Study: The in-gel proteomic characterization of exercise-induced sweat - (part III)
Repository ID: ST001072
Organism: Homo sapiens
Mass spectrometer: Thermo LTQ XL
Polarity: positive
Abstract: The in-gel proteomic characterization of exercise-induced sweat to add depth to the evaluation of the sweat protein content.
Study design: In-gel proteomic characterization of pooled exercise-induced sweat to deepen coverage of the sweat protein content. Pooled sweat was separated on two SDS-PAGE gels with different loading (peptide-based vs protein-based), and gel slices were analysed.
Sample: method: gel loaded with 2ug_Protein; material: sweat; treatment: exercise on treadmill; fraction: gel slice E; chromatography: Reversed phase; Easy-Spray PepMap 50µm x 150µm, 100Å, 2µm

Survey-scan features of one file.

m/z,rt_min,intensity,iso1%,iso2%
1300.346,55.82,6.0e3,-,-
1058.536,55.82,5.7e3,-,-
1200.079,55.82,5.0e3,-,-
1411.925,55.82,4.4e3,-,-
432.885,55.82,3.1e3,-,-
1691.310,56.10,8.5e3,-,-
1505.632,56.22,5.9e3,-,-
1414.345,56.36,5.1e3,-,-
1553.737,56.36,5.1e3,-,-
1116.178,56.36,4.9e3,-,-
430.887,56.36,4.5e3,-,-
1377.584,56.49,1.9e5,24,-
1378.085,56.49,1.5e5,10,-
1377.333,56.49,1.2e5,160,-
657.234,56.49,5.3e4,33,-
429.088,56.49,3.1e4,-,-
1618.033,56.49,1.5e4,-,-
1835.771,56.49,1.4e4,244,-
1617.366,56.49,1.4e4,85,-
1696.910,56.49,1.2e4,-,-
1617.699,56.49,1.2e4,-,-
1360.065,56.49,1.1e4,-,-
1383.081,56.49,9.9e3,-,-
1383.329,56.49,9.1e3,86,-
1112.581,56.49,8.7e3,-,-
1388.339,56.49,8.3e3,-,-
1739.745,56.49,7.3e3,-,-
1377.082,56.62,4.0e4,-,-
1384.834,56.62,1.3e4,-,-
1385.084,56.62,1.1e4,-,-
1126.551,56.62,4.0e3,-,-
1355.059,56.75,9.7e3,-,-
1354.811,56.75,9.3e3,-,-
872.430,56.75,5.1e3,-,-
541.394,56.89,9.5e4,31,7
558.420,56.89,3.9e4,27,-
1545.888,56.89,1.2e4,-,-
1355.559,56.89,6.2e3,-,-
351.215,56.89,4.6e3,-,-
686.469,57.03,3.8e4,41,-
